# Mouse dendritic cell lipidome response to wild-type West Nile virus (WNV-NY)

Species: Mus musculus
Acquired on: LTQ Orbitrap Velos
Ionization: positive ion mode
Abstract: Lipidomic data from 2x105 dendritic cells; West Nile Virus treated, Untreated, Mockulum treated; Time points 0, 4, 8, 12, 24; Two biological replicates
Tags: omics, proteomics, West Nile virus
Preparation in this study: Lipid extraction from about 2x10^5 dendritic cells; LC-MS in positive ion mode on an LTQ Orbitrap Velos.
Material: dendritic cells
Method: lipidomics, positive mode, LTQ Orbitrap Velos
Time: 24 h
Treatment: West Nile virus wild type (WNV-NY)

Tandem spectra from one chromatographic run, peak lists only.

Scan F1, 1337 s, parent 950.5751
(933.9103,17), (932.5118,100), (925.5493,52), (918.6976,54), (886.8561,26), (865.5774,69), (837.7078,21), (831.5972,14), (813.8125,29), (813.1127,27), (808.6581,21), (767.9192,19), (766.1885,48), (754.1627,23), (751.3893,79), (743.4309,37), (666.3540,28), (631.5951,24), (587.4297,30), (581.4960,17), (568.7649,15), (560.5894,36), (533.4169,16), (465.3949,23), (407.2352,25), (347.2048,34), (291.1838,19), (233.0622,69)

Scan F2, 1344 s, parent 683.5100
(669.6673,9), (666.4011,27), (665.3852,65), (651.4397,13), (649.8582,7), (639.0403,12), (638.3057,25), (627.2784,25), (625.5027,10), (623.5417,14), (620.7120,7), (609.4713,11), (607.6151,10), (598.0190,12), (589.5605,8), (583.3958,15), (568.5782,14), (521.2622,8), (513.2986,10), (437.8434,13), (429.1395,100), (419.3777,7), (392.8069,7), (355.1545,11), (340.9618,10), (255.2197,8), (210.1302,9), (147.0341,9)

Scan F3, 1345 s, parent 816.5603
(816.5674,100), (807.4385,24), (799.9192,51), (798.7983,95), (789.6906,15), (781.5145,73), (773.7008,17), (773.0027,39), (768.2366,22), (760.4812,19), (749.3699,15), (744.9535,14), (742.5464,19), (712.7057,16), (698.3489,15), (697.2925,62), (687.2745,17), (683.8492,16), (675.8099,17), (657.3127,15), (565.6141,20), (563.0806,87), (555.2505,32), (488.7665,19), (371.4387,22), (370.3978,15), (264.1019,17), (195.0692,36)

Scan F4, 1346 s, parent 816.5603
(799.7512,72), (798.7336,100), (798.0367,89), (787.1108,33), (781.4944,48), (774.4773,22), (770.7518,27), (760.3917,59), (743.4135,62), (742.7610,37), (732.6176,46), (722.4395,31), (693.7577,38), (687.5446,74), (642.2841,32), (636.6082,29), (631.6283,62), (628.5372,33), (607.5581,30), (544.3505,38), (539.2562,22), (480.3483,21), (477.3624,22), (309.2995,31), (291.2436,20), (195.9779,25), (195.0692,25), (177.0914,22)

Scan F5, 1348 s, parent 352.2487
(350.2600,23), (335.3002,8), (334.2639,11), (317.3049,5), (306.2952,67), (278.2905,6), (210.0517,44), (194.8519,2), (194.0799,100), (193.0402,39), (192.1544,7), (166.0465,11), (165.0669,47), (164.0143,12), (150.1738,4), (81.0922,3)

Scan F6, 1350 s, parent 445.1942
(445.1988,51), (429.0145,12), (389.0766,100), (353.1368,8), (335.1344,76), (333.0645,21), (279.0558,13), (271.1548,36), (243.2006,5), (241.1070,23), (223.0110,4), (215.0826,15), (185.2010,2), (158.9842,4)

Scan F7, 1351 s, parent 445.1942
(429.1447,6), (389.1536,100), (353.2932,7), (335.8363,3), (335.1605,69), (333.0626,18), (279.1243,15), (271.1938,38), (243.1657,5), (241.2009,29), (223.1474,3), (215.1035,16), (185.2003,2), (159.0778,5)

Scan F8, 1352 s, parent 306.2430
(296.8542,6), (289.2733,90), (288.2895,100), (278.8634,10), (278.2339,14), (274.1812,8), (271.3008,11), (260.2214,14), (253.2575,5), (250.2645,14), (247.2759,6), (246.2000,13), (245.1794,12), (243.1057,6), (236.1720,7), (225.1357,8), (222.2026,17), (204.0594,9), (203.1887,15), (193.1969,7), (180.1106,10), (176.1117,11), (169.1366,6), (165.1482,7), (152.1920,8), (149.1441,10), (138.0213,5), (131.0786,7)

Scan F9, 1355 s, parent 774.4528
(758.4324,16), (757.5013,43), (756.4658,27), (751.7081,6), (744.6101,7), (743.2609,18), (742.3950,24), (739.4471,9), (732.5752,10), (712.4258,9), (711.2781,11), (698.2972,10), (697.2306,100), (632.2693,12), (629.4399,6), (621.3057,24), (589.8565,9), (556.4219,13), (503.4251,15), (481.3438,9), (468.2271,9), (445.2278,39), (443.4379,8), (429.0913,7), (406.7924,10), (390.2753,8), (352.4180,9), (297.1098,8)

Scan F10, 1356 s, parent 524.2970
(515.6189,7), (507.4348,20), (506.3840,25), (496.5322,3), (495.5804,3), (489.4698,3), (488.3857,4), (481.2159,3), (479.3596,5), (478.4954,5), (469.9083,3), (469.1476,100), (466.7118,4), (464.5004,4), (440.9681,4), (424.2875,3), (413.0740,3), (354.3138,11), (337.3528,4), (319.2878,17), (301.3498,7), (286.2035,6), (280.3138,5), (254.2986,4), (244.2606,4), (238.9762,6), (226.2348,6), (195.0125,74)

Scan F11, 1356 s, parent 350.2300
(350.2327,58), (333.2812,2), (210.1115,100), (192.1009,37)

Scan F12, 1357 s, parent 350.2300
(333.3398,12), (332.2671,8), (210.0679,100), (192.0581,35)
